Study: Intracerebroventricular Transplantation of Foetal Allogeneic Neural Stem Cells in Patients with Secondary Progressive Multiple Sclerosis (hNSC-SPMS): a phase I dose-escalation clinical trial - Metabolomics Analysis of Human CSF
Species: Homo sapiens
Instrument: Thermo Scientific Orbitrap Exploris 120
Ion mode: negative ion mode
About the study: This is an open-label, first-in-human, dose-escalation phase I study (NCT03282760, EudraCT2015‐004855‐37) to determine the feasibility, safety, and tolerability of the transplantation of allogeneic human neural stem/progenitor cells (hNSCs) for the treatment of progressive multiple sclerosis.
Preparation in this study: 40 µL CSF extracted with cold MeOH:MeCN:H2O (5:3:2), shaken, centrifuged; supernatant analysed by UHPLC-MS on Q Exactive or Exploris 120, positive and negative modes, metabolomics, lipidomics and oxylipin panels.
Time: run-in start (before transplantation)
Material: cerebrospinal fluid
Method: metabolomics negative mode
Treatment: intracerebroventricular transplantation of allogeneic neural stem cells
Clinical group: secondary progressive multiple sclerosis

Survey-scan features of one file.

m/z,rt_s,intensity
136.8632,124,7.1e5
237.0440,124,6.7e5
341.0437,124,6.2e5
247.8430,124,6.1e5
167.8367,124,5.3e5
473.4031,124,2.9e5
443.1959,124,2.9e5
114.9341,124,2.4e5
269.8894,124,2.3e5
177.0921,124,2.0e5
271.8877,124,1.8e5
241.1810,124,1.6e5
283.1916,124,1.3e5
241.2173,124,1.3e5
112.9225,124,1.3e5
87.0452,124,1.2e5
211.1272,124,1.1e5
248.0799,124,9.6e4
211.0951,124,8.6e4
843.6593,124,8.4e4
421.2624,124,6.8e4
255.0546,125,1.3e6
134.8946,125,5.5e5
271.1916,125,4.6e5
379.0502,125,3.6e5
366.1634,125,2.8e5
256.0542,125,2.2e5
293.1758,125,2.1e5
352.2017,125,1.7e5
381.1955,125,1.6e5
94.9251,125,1.4e5
68.9958,125,1.2e5
479.1180,125,1.0e5
501.1105,125,9.2e4
447.0640,125,9.2e4
451.2917,125,9.0e4
427.1822,125,7.9e4
213.1496,125,7.4e5
301.0057,125,7.0e5
83.0251,125,2.3e5
444.2454,125,2.2e5
302.0052,125,1.3e5
744.1397,125,1.3e5
431.2275,125,1.2e5
269.2122,125,1.1e5
226.8012,125,9.9e4
363.1850,125,9.5e4
269.2488,125,8.1e4
412.1710,125,7.9e4
327.2177,125,7.5e4
670.1209,125,6.9e4
80.0016,125,6.6e4
361.0632,125,1.3e6
306.2014,125,6.0e5
357.2283,125,3.2e5
375.0787,125,2.7e5
871.6906,125,1.6e5
155.8742,125,1.6e5
473.3854,125,1.5e5
155.1078,125,1.3e5
446.2419,125,1.1e5
173.8290,125,9.8e4
138.9651,125,9.5e4
510.3649,125,7.6e4
372.1391,125,7.1e4
366.2224,125,8.6e5
417.3406,125,4.7e5
367.2618,125,4.3e5
421.1483,125,3.9e5
846.6226,125,3.1e5
205.0871,125,2.0e5
525.2014,125,1.7e5
281.2486,125,1.4e5
743.1393,125,1.3e5
287.2228,125,1.1e5
474.4062,125,9.7e4
511.3588,125,9.4e4
160.9076,125,8.3e4
594.1229,125,8.1e4
509.2612,125,7.4e4
810.5288,125,7.3e4
447.1686,125,7.2e4
377.0581,126,7.0e5
519.3907,126,5.1e5
470.2610,126,4.6e5
189.0921,126,3.9e5
672.1002,126,3.3e5
366.2686,126,2.5e5
917.9806,126,2.4e5
454.2742,126,2.1e5
136.8917,126,2.1e5
92.9280,126,2.1e5
449.2945,126,1.9e5
405.3042,126,1.7e5
201.9061,126,1.4e5
158.9391,126,1.3e5
820.6069,126,1.3e5
342.1779,126,1.1e5
98.9068,126,1.1e5
803.1965,126,9.9e4
819.5946,126,9.3e4
497.1287,126,7.6e4
330.2917,126,7.3e4
435.2782,126,7.3e4
135.8948,126,7.3e4
185.1547,126,7.3e4
369.0504,126,6.6e4
157.1234,126,7.7e5
306.1968,126,3.9e5
534.4095,126,3.2e5
597.0989,126,2.3e5
533.3520,126,1.7e5
284.2675,126,1.6e5
420.1547,126,1.4e5
465.3073,126,1.4e5
674.0973,126,1.3e5
469.2924,126,1.2e5
361.2780,126,1.2e5
127.0013,127,1.3e6
379.2162,127,1.0e6
427.0325,127,1.2e6
301.0057,127,1.2e6
351.0343,127,1.1e6
387.0974,127,7.8e5
545.2646,127,6.8e5
411.1697,127,6.4e5
227.0046,127,1.4e6
353.0313,127,8.7e5
521.1369,127,6.0e5
469.2826,127,5.7e5
286.0646,128,1.1e6
361.0632,128,1.1e6
212.0752,128,1.0e6
167.0201,128,8.8e5
417.3222,128,6.2e5
180.0665,128,2.2e5
221.1214,128,1.0e6
473.2182,128,8.2e5
195.1390,128,3.9e5
245.8450,128,2.8e5
509.2611,128,1.9e5
263.0597,128,9.2e5
78.9189,128,5.6e5
450.0430,128,4.4e5
180.9568,128,3.0e5
335.1174,128,2.8e5
465.0747,128,2.4e5
143.1078,128,2.1e5
587.3395,128,1.9e5
581.0471,128,1.6e5
313.2387,128,1.5e5
158.9099,128,1.2e5
447.0640,129,1.4e6
530.0496,129,1.0e6
283.2643,129,9.1e5
846.6229,129,4.4e5
377.2990,129,3.4e5
203.1077,129,3.2e5
501.0512,129,3.2e5
426.3589,129,2.9e5
156.9123,129,2.7e5
357.2468,129,2.3e5
417.2680,129,2.3e5
445.2805,129,1.9e5
869.6747,129,1.8e5
312.1721,129,1.5e5
459.1370,129,1.4e5
465.3059,129,4.6e5
313.2022,129,3.6e5
412.9982,129,2.4e5
820.6069,129,1.9e5
744.1396,129,1.7e5
169.1234,129,1.3e6
411.0012,129,4.5e5
249.1497,129,2.5e5
377.0212,129,6.0e5
89.0243,129,5.2e5
409.1905,129,4.2e5
467.2323,129,3.7e5
161.9136,129,2.3e5
142.0203,129,1.7e5
507.0316,129,1.6e5
798.1279,129,1.2e5
149.0096,130,1.1e6
277.0334,130,9.4e5
461.1161,130,8.4e5
168.0197,130,7.1e5
317.0372,130,5.8e5
210.0303,130,5.0e5
426.1872,130,2.1e5
211.0276,130,2.0e5
307.2002,130,1.7e5
160.0377,130,1.3e5
207.1391,130,6.0e5
528.0704,130,2.3e5
405.2678,130,1.4e5
562.9972,130,1.1e6
253.0752,130,1.0e6
596.1019,130,1.0e6
239.1263,130,8.3e5
